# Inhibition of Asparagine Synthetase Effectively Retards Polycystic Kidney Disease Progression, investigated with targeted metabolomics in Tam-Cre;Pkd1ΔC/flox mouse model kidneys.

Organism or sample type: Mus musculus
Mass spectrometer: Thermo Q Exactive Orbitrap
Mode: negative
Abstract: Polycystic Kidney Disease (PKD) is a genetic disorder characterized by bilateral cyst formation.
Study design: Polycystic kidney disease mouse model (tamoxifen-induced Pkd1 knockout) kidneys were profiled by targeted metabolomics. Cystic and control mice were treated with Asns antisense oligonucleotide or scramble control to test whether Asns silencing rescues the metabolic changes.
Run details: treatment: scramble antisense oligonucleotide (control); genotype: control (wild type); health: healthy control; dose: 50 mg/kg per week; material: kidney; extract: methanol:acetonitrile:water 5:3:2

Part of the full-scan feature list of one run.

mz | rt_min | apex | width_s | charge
116.929 | 0.01 | 1.4e6 | 2 | -
83.025 | 0.14 | 8.7e5 | 7 | -
145.963 | 0.17 | 1.9e6 | 5 | -
83.025 | 0.25 | 8.0e5 | 2 | -
83.025 | 0.26 | 8.8e5 | 1 | -
116.929 | 0.29 | 1.4e6 | 4 | -
145.963 | 0.30 | 1.8e6 | 8 | -
116.929 | 0.32 | 1.3e6 | 1 | -
83.025 | 0.34 | 8.8e5 | 7 | -
83.025 | 0.41 | 8.5e5 | 6 | -
116.929 | 0.41 | 1.4e6 | 4 | -
83.025 | 0.42 | 7.7e5 | 2 | -
116.929 | 0.46 | 1.4e6 | 3 | -
83.025 | 0.52 | 8.2e5 | 3 | -
196.976 | 0.53 | 1.4e6 | 1 | 1
535.084 | 0.54 | 2.5e6 | 2 | 2
369.590 | 0.54 | 1.6e6 | 2 | 2
133.014 | 0.54 | 1.4e6 | 1 | -
145.963 | 0.54 | 2.1e6 | 13 | -
83.025 | 0.54 | 9.5e5 | 1 | -
191.020 | 0.55 | 3.2e6 | 1 | -
117.019 | 0.55 | 4.8e6 | 1 | -
611.145 | 0.55 | 4.5e6 | 2 | 1
629.135 | 0.55 | 1.5e6 | 2 | 1
742.068 | 0.55 | 1.1e6 | 2 | 1
305.069 | 0.56 | 8.9e6 | 2 | 2
606.074 | 0.56 | 7.9e6 | 2 | 1
565.048 | 0.56 | 7.5e6 | 2 | 1
302.534 | 0.56 | 3.6e6 | 2 | 2
435.119 | 0.56 | 2.4e6 | 2 | 1
96.960 | 0.56 | 1.9e6 | 2 | -
83.025 | 0.56 | 9.0e5 | 3 | -
184.986 | 0.56 | 8.1e5 | 2 | -
117.019 | 0.56 | 8.5e6 | 1 | 1
275.089 | 0.56 | 1.8e6 | 2 | 1
133.014 | 0.57 | 9.5e6 | 2 | 1
426.022 | 0.57 | 6.1e6 | 2 | 1
96.970 | 0.57 | 4.1e6 | 1 | -
78.959 | 0.57 | 1.1e6 | 1 | -
117.019 | 0.57 | 9.2e6 | 2 | 1
146.046 | 0.57 | 3.8e6 | 1 | -
558.064 | 0.57 | 1.3e6 | 2 | 1
259.022 | 0.58 | 1.5e6 | 3 | 1
171.006 | 0.59 | 8.6e6 | 3 | 1
229.012 | 0.59 | 1.6e6 | 3 | -
146.046 | 0.59 | 2.7e7 | 1 | 1
132.030 | 0.59 | 1.1e7 | 1 | 1
191.020 | 0.59 | 8.0e6 | 2 | 1
268.983 | 0.59 | 1.9e6 | 2 | -
425.081 | 0.59 | 1.3e6 | 2 | 1
305.045 | 0.59 | 7.8e5 | 2 | 1
194.947 | 0.60 | 7.4e6 | 2 | -
176.936 | 0.60 | 5.5e6 | 2 | -
244.023 | 0.60 | 1.9e6 | 2 | 1
421.006 | 0.60 | 1.6e6 | 2 | -
445.053 | 0.60 | 1.6e6 | 2 | 1
292.923 | 0.60 | 1.4e6 | 2 | -
96.970 | 0.60 | 3.2e7 | 2 | -
195.051 | 0.60 | 2.2e7 | 2 | 1
115.004 | 0.60 | 5.0e6 | 1 | -
78.959 | 0.60 | 4.4e6 | 3 | -
128.035 | 0.60 | 3.1e6 | 1 | -
80.917 | 0.60 | 2.1e6 | 1 | -
193.035 | 0.60 | 2.1e6 | 2 | 1
110.985 | 0.60 | 1.5e6 | 2 | -
273.038 | 0.60 | 1.2e6 | 2 | -
387.117 | 0.60 | 1.1e6 | 2 | 1
132.946 | 0.61 | 7.1e6 | 2 | -
134.895 | 0.61 | 6.9e6 | 2 | -
323.029 | 0.61 | 6.6e6 | 2 | 1
286.060 | 0.61 | 5.4e6 | 2 | 1
245.043 | 0.61 | 3.3e6 | 2 | 1
135.030 | 0.61 | 3.2e6 | 2 | 1
134.943 | 0.61 | 2.2e6 | 2 | -
136.892 | 0.61 | 2.2e6 | 3 | -
124.991 | 0.61 | 1.9e6 | 2 | -
208.986 | 0.61 | 1.7e6 | 2 | 1
165.041 | 0.61 | 1.0e6 | 2 | -
572.080 | 0.61 | 9.4e5 | 2 | 1
211.001 | 0.61 | 8.4e5 | 2 | -
523.077 | 0.61 | 8.1e5 | 2 | 1
175.025 | 0.61 | 1.6e8 | 2 | 1
89.024 | 0.61 | 4.5e7 | 1 | 1
382.550 | 0.61 | 8.6e6 | 1 | 1
362.051 | 0.61 | 7.2e6 | 1 | 1
115.004 | 0.61 | 6.7e6 | 1 | -
140.012 | 0.61 | 4.3e6 | 1 | -
152.996 | 0.61 | 3.9e6 | 2 | -
445.017 | 0.61 | 3.0e6 | 2 | 1
78.919 | 0.61 | 2.4e6 | 2 | -
187.042 | 0.61 | 2.2e6 | 1 | -
256.949 | 0.61 | 2.2e6 | 2 | 1
766.108 | 0.61 | 2.1e6 | 1 | 1
383.052 | 0.61 | 1.9e6 | 1 | 2
254.951 | 0.61 | 1.8e6 | 2 | -
173.009 | 0.61 | 1.5e6 | 2 | 1
242.991 | 0.61 | 1.3e6 | 2 | 1
87.009 | 0.61 | 1.3e6 | 2 | -
179.056 | 0.61 | 1.1e6 | 2 | 1
226.996 | 0.61 | 1.1e6 | 2 | -
161.046 | 0.61 | 8.3e5 | 2 | -
249.055 | 0.61 | 8.0e5 | 2 | -
89.024 | 0.61 | 5.1e7 | 2 | 1
347.040 | 0.61 | 2.4e7 | 1 | 1
96.970 | 0.61 | 1.4e7 | 2 | -
128.035 | 0.61 | 5.3e6 | 1 | 1
218.035 | 0.61 | 3.8e6 | 2 | 1
404.053 | 0.61 | 3.1e6 | 1 | 1
237.989 | 0.61 | 1.5e6 | 2 | -
280.036 | 0.61 | 1.4e6 | 2 | 1
654.124 | 0.61 | 1.3e6 | 1 | 1
152.002 | 0.61 | 9.6e5 | 2 | -
306.077 | 0.62 | 1.0e8 | 1 | 1
89.024 | 0.62 | 5.2e7 | 1 | 1
140.012 | 0.62 | 7.9e6 | 1 | 1
168.043 | 0.62 | 6.0e6 | 2 | 1
338.066 | 0.62 | 1.8e6 | 2 | 1
489.143 | 0.62 | 1.7e6 | 1 | 1
304.061 | 0.62 | 1.3e6 | 1 | 1
323.078 | 0.62 | 1.1e6 | 2 | -
613.160 | 0.62 | 9.9e5 | 1 | 1
189.040 | 0.62 | 9.2e5 | 1 | -
307.075 | 0.62 | 9.1e5 | 2 | -
447.096 | 0.62 | 8.8e5 | 1 | -
134.895 | 0.62 | 6.7e6 | 1 | -
335.079 | 0.62 | 9.6e5 | 1 | -
254.982 | 0.63 | 3.9e6 | 1 | -
145.963 | 0.63 | 2.5e6 | 5 | -
228.064 | 0.63 | 2.3e6 | 2 | -
167.021 | 0.63 | 2.6e6 | 1 | -
166.018 | 0.63 | 8.2e5 | 2 | -
214.049 | 0.64 | 2.3e7 | 2 | 1
215.033 | 0.64 | 6.4e6 | 1 | 1
431.091 | 0.64 | 1.5e6 | 1 | 1
397.115 | 0.64 | 8.5e5 | 1 | -
179.056 | 0.65 | 1.5e7 | 2 | 1
239.077 | 0.65 | 1.3e7 | 2 | 1
225.062 | 0.65 | 8.1e6 | 2 | 1
145.062 | 0.65 | 2.3e6 | 1 | -
471.151 | 0.65 | 2.2e6 | 1 | 1
292.072 | 0.65 | 2.1e6 | 2 | 1
339.063 | 0.65 | 1.6e6 | 1 | -
88.040 | 0.65 | 1.3e6 | 1 | -
178.018 | 0.65 | 1.1e6 | 1 | -
254.088 | 0.65 | 8.0e5 | 1 | -
124.007 | 0.65 | 7.4e7 | 1 | 1
346.056 | 0.65 | 5.0e7 | 1 | 1
471.070 | 0.65 | 1.1e7 | 1 | 1
603.159 | 0.65 | 4.3e6 | 1 | 1
631.140 | 0.65 | 2.4e6 | 1 | 1
763.228 | 0.65 | 2.3e6 | 1 | 1
728.173 | 0.65 | 2.2e6 | 1 | 1
559.204 | 0.65 | 2.0e6 | 1 | 1
331.128 | 0.65 | 1.9e6 | 1 | 1
853.188 | 0.65 | 1.1e6 | 1 | -
347.053 | 0.65 | 8.8e5 | 1 | -
561.112 | 0.65 | 7.8e5 | 1 | -
381.110 | 0.66 | 3.4e7 | 2 | 1
316.117 | 0.66 | 3.1e7 | 2 | 1
302.101 | 0.66 | 2.6e7 | 2 | 1
242.080 | 0.66 | 1.6e7 | 2 | 1
249.022 | 0.66 | 8.4e6 | 2 | 1
638.213 | 0.66 | 4.0e6 | 1 | 1
506.125 | 0.66 | 3.7e6 | 2 | 1
165.019 | 0.66 | 2.3e6 | 1 | -
573.220 | 0.66 | 1.6e6 | 1 | 1
345.143 | 0.66 | 1.1e6 | 1 | 1
888.242 | 0.66 | 8.6e5 | 1 | -
756.154 | 0.66 | 8.3e5 | 1 | -
124.007 | 0.66 | 8.1e7 | 1 | 1
662.102 | 0.66 | 1.3e7 | 1 | 1
74.025 | 0.66 | 3.5e6 | 2 | 1
787.116 | 0.66 | 2.9e6 | 1 | -
540.054 | 0.66 | 2.1e6 | 1 | 1
304.071 | 0.66 | 1.6e6 | 2 | -
919.205 | 0.66 | 1.5e6 | 1 | 1
118.051 | 0.66 | 1.2e6 | 1 | -
217.048 | 0.66 | 9.5e5 | 1 | -
173.082 | 0.66 | 7.9e5 | 1 | -
373.149 | 0.66 | 9.5e5 | 1 | -
285.113 | 0.66 | 9.1e5 | 1 | -
116.047 | 0.66 | 8.3e5 | 2 | -
220.119 | 0.66 | 8.3e5 | 1 | -
88.040 | 0.67 | 4.5e6 | 1 | -
130.062 | 0.67 | 3.0e6 | 1 | -
387.165 | 0.67 | 2.8e6 | 1 | -
89.024 | 0.67 | 2.5e6 | 2 | -
466.124 | 0.67 | 1.4e6 | 1 | 1
176.093 | 0.67 | 8.6e5 | 1 | -
132.012 | 0.67 | 7.7e6 | 1 | -
154.062 | 0.67 | 1.2e6 | 1 | -
341.109 | 0.67 | 8.7e5 | 1 | -
112.986 | 0.68 | 6.3e7 | 1 | -
189.034 | 0.68 | 2.6e6 | 1 | -
157.037 | 0.68 | 2.3e6 | 1 | -
125.018 | 0.68 | 9.0e5 | 1 | -
225.099 | 0.68 | 8.3e5 | 1 | -
456.796 | 0.68 | 2.1e7 | 1 | 1
267.073 | 0.68 | 1.0e7 | 1 | 1
376.870 | 0.68 | 8.7e6 | 1 | -
178.067 | 0.68 | 8.5e6 | 1 | 2
305.013 | 0.68 | 7.3e6 | 1 | 1
454.798 | 0.68 | 6.9e6 | 1 | -
460.792 | 0.68 | 6.8e6 | 1 | -
243.062 | 0.68 | 6.7e6 | 1 | -
378.886 | 0.68 | 4.6e6 | 1 | -
374.872 | 0.68 | 4.3e6 | 1 | -
130.087 | 0.68 | 4.2e6 | 1 | -
378.868 | 0.68 | 3.8e6 | 1 | -
151.026 | 0.68 | 3.5e6 | 1 | -
173.009 | 0.68 | 3.5e6 | 1 | 1
135.031 | 0.68 | 3.2e6 | 1 | -
128.035 | 0.68 | 2.8e6 | 1 | -
218.103 | 0.68 | 2.8e6 | 1 | -
180.067 | 0.68 | 2.3e6 | 1 | -
380.884 | 0.68 | 2.3e6 | 1 | -
116.072 | 0.68 | 2.1e6 | 1 | -
80.917 | 0.68 | 2.0e6 | 1 | -
376.887 | 0.68 | 1.8e6 | 1 | -
111.020 | 0.68 | 1.7e6 | 1 | -
129.019 | 0.68 | 1.4e6 | 1 | -
199.997 | 0.68 | 1.4e6 | 1 | -
160.062 | 0.68 | 1.3e6 | 2 | -
185.576 | 0.68 | 1.0e6 | 1 | -
165.032 | 0.68 | 9.9e5 | 1 | -
259.130 | 0.68 | 8.9e5 | 1 | -
289.068 | 0.68 | 8.8e5 | 1 | -
111.009 | 0.68 | 8.1e5 | 1 | -
239.115 | 0.68 | 7.9e5 | 1 | -
141.017 | 0.69 | 3.0e7 | 1 | -
127.001 | 0.69 | 1.2e7 | 1 | -
326.111 | 0.69 | 3.3e6 | 1 | 1
312.095 | 0.69 | 3.3e6 | 1 | 1
194.989 | 0.69 | 1.7e6 | 1 | -
538.799 | 0.69 | 1.7e6 | 1 | -
540.797 | 0.69 | 1.6e6 | 1 | -
198.075 | 0.69 | 1.3e6 | 1 | -
266.089 | 0.69 | 1.3e6 | 1 | -
526.781 | 0.69 | 1.2e6 | 1 | -
205.035 | 0.69 | 1.1e6 | 1 | -
524.784 | 0.69 | 1.1e6 | 1 | -
212.090 | 0.69 | 1.1e6 | 1 | -
134.047 | 0.69 | 9.1e5 | 1 | -
180.973 | 0.69 | 8.7e5 | 1 | -
191.995 | 0.69 | 8.7e5 | 3 | -
127.001 | 0.70 | 2.1e7 | 1 | -
145.963 | 0.70 | 2.4e6 | 7 | -
276.992 | 0.70 | 2.2e6 | 3 | 1
206.010 | 0.70 | 1.6e6 | 3 | -
194.989 | 0.70 | 1.3e6 | 3 | -
523.001 | 0.70 | 1.3e6 | 2 | 1
141.017 | 0.70 | 5.8e7 | 6 | 1
305.023 | 0.70 | 1.4e7 | 4 | 1
387.026 | 0.70 | 9.9e6 | 3 | 1
291.007 | 0.70 | 7.9e6 | 4 | 1
373.010 | 0.70 | 6.8e6 | 2 | 1
469.029 | 0.70 | 5.2e6 | 2 | 1
455.014 | 0.70 | 4.0e6 | 2 | 1
209.004 | 0.70 | 3.3e6 | 4 | -
551.032 | 0.70 | 3.3e6 | 2 | 1
537.017 | 0.70 | 2.7e6 | 2 | 1
358.995 | 0.70 | 2.3e6 | 2 | 1
619.020 | 0.70 | 1.8e6 | 2 | 1
440.998 | 0.70 | 1.7e6 | 2 | -
633.035 | 0.70 | 1.6e6 | 2 | 1
181.072 | 0.70 | 9.9e5 | 2 | -
701.023 | 0.70 | 9.8e5 | 1 | 1
715.038 | 0.70 | 8.8e5 | 2 | 1
538.975 | 0.71 | 1.0e6 | 3 | -
716.997 | 0.71 | 8.0e5 | 2 | 1
223.020 | 0.71 | 8.1e6 | 6 | 1
485.003 | 0.71 | 4.0e6 | 5 | 1
567.006 | 0.71 | 2.9e6 | 3 | 1
470.987 | 0.71 | 2.8e6 | 5 | 1
552.991 | 0.71 | 2.4e6 | 3 | 1
634.994 | 0.71 | 1.4e6 | 2 | 1
456.972 | 0.71 | 9.4e5 | 5 | 1
127.001 | 0.72 | 2.0e7 | 4 | 1
403.000 | 0.72 | 6.2e6 | 5 | 1
388.984 | 0.72 | 3.5e6 | 5 | 1
582.980 | 0.72 | 2.0e6 | 5 | 1
649.009 | 0.72 | 1.7e6 | 2 | 1
664.983 | 0.72 | 1.2e6 | 5 | 1
374.969 | 0.72 | 1.0e6 | 5 | -
650.968 | 0.72 | 9.7e5 | 5 | -
486.961 | 0.76 | 1.3e6 | 5 | 1
181.009 | 0.76 | 7.8e5 | 6 | -
320.997 | 0.77 | 5.4e6 | 5 | 1
209.004 | 0.77 | 2.8e6 | 2 | -
306.981 | 0.77 | 2.6e6 | 5 | 1
500.977 | 0.77 | 2.0e6 | 5 | 1
238.994 | 0.77 | 1.5e6 | 5 | -
404.958 | 0.77 | 1.5e6 | 5 | -
568.965 | 0.77 | 1.4e6 | 5 | 1
99.006 | 0.77 | 1.1e6 | 7 | -
360.989 | 0.77 | 9.0e5 | 4 | 1
156.991 | 0.77 | 8.0e6 | 5 | -
418.974 | 0.77 | 2.3e6 | 5 | 1
598.954 | 0.77 | 7.7e5 | 4 | 1
336.971 | 0.78 | 1.6e6 | 5 | -
142.975 | 0.78 | 2.3e6 | 4 | -
116.929 | 0.83 | 9.4e5 | 3 | -
130.087 | 0.88 | 1.1e6 | 2 | 1
243.062 | 0.88 | 7.7e5 | 1 | 1
234.976 | 0.89 | 8.4e5 | 7 | -
83.025 | 0.90 | 7.9e5 | 1 | -
116.929 | 0.91 | 1.3e6 | 3 | -
83.025 | 0.91 | 8.5e5 | 2 | -
83.025 | 0.99 | 9.2e5 | 1 | -
267.074 | 1.01 | 8.7e5 | 2 | 1
116.929 | 1.03 | 1.3e6 | 7 | -
234.976 | 1.03 | 8.1e5 | 4 | -
116.929 | 1.04 | 1.3e6 | 2 | -
83.025 | 1.05 | 9.6e5 | 2 | -
234.976 | 1.07 | 8.4e5 | 5 | -
83.025 | 1.08 | 1.1e6 | 3 | -
145.963 | 1.12 | 1.8e6 | 2 | -
83.025 | 1.14 | 1.0e6 | 2 | -
145.963 | 1.15 | 1.8e6 | 2 | -
116.929 | 1.17 | 1.3e6 | 4 | -
83.025 | 1.20 | 9.6e5 | 4 | -
116.929 | 1.21 | 1.3e6 | 1 | -
83.025 | 1.30 | 1.0e6 | 4 | -
145.963 | 1.33 | 1.9e6 | 2 | -
116.929 | 1.34 | 1.3e6 | 3 | -
83.025 | 1.36 | 9.6e5 | 3 | -
116.929 | 1.38 | 1.3e6 | 3 | -
83.025 | 1.38 | 9.5e5 | 1 | -
145.963 | 1.40 | 1.9e6 | 9 | -
116.929 | 1.42 | 1.3e6 | 6 | -
83.025 | 1.45 | 1.0e6 | 6 | -
145.963 | 1.49 | 1.9e6 | 2 | -
116.929 | 1.50 | 1.2e6 | 1 | -
83.025 | 1.55 | 8.5e5 | 2 | -
83.025 | 1.57 | 8.1e5 | 1 | -
83.025 | 1.59 | 8.9e5 | 1 | -
83.025 | 1.61 | 9.0e5 | 3 | -
145.963 | 1.62 | 1.9e6 | 3 | -
145.963 | 1.65 | 2.0e6 | 3 | -
83.025 | 1.66 | 8.7e5 | 1 | -
83.025 | 1.71 | 9.6e5 | 1 | -
78.919 | 1.73 | 1.0e6 | 2 | -
456.796 | 1.74 | 4.3e6 | 2 | 1
376.870 | 1.74 | 1.7e6 | 2 | 1
454.798 | 1.74 | 1.4e6 | 2 | 1
460.792 | 1.74 | 1.3e6 | 2 | 1
83.025 | 1.74 | 1.3e6 | 4 | 1
80.917 | 1.74 | 1.3e6 | 3 | -
374.872 | 1.74 | 8.7e5 | 2 | 1
78.919 | 1.74 | 1.2e6 | 1 | -
203.082 | 1.76 | 1.5e6 | 2 | 1
212.002 | 1.76 | 9.3e5 | 1 | 1
178.067 | 1.78 | 3.0e6 | 2 | 2
185.075 | 1.79 | 6.6e6 | 2 | 2
371.157 | 1.79 | 1.5e6 | 1 | 1
333.008 | 1.79 | 9.4e5 | 1 | -
192.083 | 1.79 | 5.8e6 | 2 | 2
385.172 | 1.79 | 1.2e6 | 1 | 1
199.090 | 1.80 | 3.1e6 | 2 | 2
321.044 | 1.80 | 2.1e6 | 1 | 1
349.002 | 1.80 | 1.7e6 | 1 | 1
221.082 | 1.80 | 1.4e6 | 1 | 1
116.929 | 1.80 | 2.5e6 | 3 | -
514.284 | 1.81 | 2.8e6 | 2 | 1
241.072 | 1.81 | 1.5e6 | 1 | 2
171.103 | 1.81 | 8.5e5 | 2 | -
248.080 | 1.82 | 9.1e6 | 1 | 2
497.167 | 1.82 | 1.1e6 | 1 | 1
249.078 | 1.82 | 8.5e5 | 1 | 2
80.917 | 1.82 | 7.7e5 | 2 | -
502.838 | 1.83 | 6.7e6 | 1 | 1
488.822 | 1.83 | 5.6e6 | 1 | 1
500.840 | 1.83 | 2.4e6 | 1 | 1
480.791 | 1.83 | 2.1e6 | 1 | 1
506.834 | 1.83 | 2.0e6 | 1 | 1
478.794 | 1.83 | 1.8e6 | 1 | 1
486.825 | 1.83 | 1.8e6 | 1 | 1
492.818 | 1.83 | 1.8e6 | 1 | 1
505.813 | 1.83 | 1.3e6 | 1 | 1
255.088 | 1.83 | 9.7e5 | 1 | 2
525.665 | 1.84 | 2.0e6 | 1 | 2
513.665 | 1.84 | 1.3e6 | 1 | 2
116.929 | 1.84 | 5.1e6 | 3 | -
228.161 | 1.84 | 1.2e6 | 1 | 1
249.153 | 1.84 | 9.1e5 | 1 | 1
299.044 | 1.85 | 2.0e6 | 4 | 1
501.665 | 1.85 | 1.4e6 | 1 | 2
297.134 | 1.86 | 3.5e6 | 2 | 1
343.140 | 1.86 | 2.5e6 | 2 | 1
357.155 | 1.86 | 2.1e6 | 1 | 1
514.673 | 1.86 | 1.3e6 | 2 | 2
299.099 | 1.86 | 8.7e6 | 5 | 1
275.054 | 1.86 | 2.0e6 | 5 | 1
315.181 | 1.86 | 1.2e6 | 1 | 1
447.134 | 1.86 | 8.8e5 | 1 | 1
239.078 | 1.87 | 2.2e7 | 5 | 1
285.083 | 1.87 | 9.6e6 | 5 | 1
116.929 | 1.87 | 5.2e6 | 2 | -
240.077 | 1.87 | 2.1e6 | 5 | 1
339.003 | 1.87 | 1.5e6 | 4 | -
